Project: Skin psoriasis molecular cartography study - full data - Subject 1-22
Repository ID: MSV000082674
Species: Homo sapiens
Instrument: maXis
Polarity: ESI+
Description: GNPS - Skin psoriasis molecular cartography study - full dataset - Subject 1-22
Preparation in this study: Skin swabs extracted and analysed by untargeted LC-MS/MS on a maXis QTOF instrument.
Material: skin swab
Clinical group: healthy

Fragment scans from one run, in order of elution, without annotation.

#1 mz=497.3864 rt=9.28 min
497.3864,100
271.2052,19
138.0681,15
411.2428,15
246.8163,14
139.0617,14
207.2156,14
461.2600,11
349.1471,11
247.8019,11

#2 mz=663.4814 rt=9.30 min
663.4776,100
497.3806,11
498.3830,5
499.3969,5
312.1874,2
371.2690,2
97.0381,2
383.1326,2
171.1165,1
461.2701,1

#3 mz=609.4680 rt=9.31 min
609.4679,100
327.3335,3
481.2421,3
598.3946,3
143.0865,3
378.2701,3
417.2143,3
410.2924,2
310.3067,2
297.2956,2

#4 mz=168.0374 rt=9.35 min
168.0380,100
152.0144,55
125.0884,41
151.0104,30
110.0545,23
124.0879,15
109.0014,13
166.1033,12

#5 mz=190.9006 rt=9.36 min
130.0170,100
125.0694,90
96.0875,84
148.0491,68

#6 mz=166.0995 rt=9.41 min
166.0971,100
124.0861,14
125.0828,3
149.0712,3
125.0743,3

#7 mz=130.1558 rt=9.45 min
113.0620,100
112.0917,84

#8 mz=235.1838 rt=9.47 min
235.1821,100
190.0228,23
191.0980,19
86.0997,18
194.0879,5

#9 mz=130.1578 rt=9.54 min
130.1598,100
85.0377,11

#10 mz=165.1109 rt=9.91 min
165.1138,100
124.0881,52
125.0700,16
148.0820,10
83.0615,8
136.9790,3
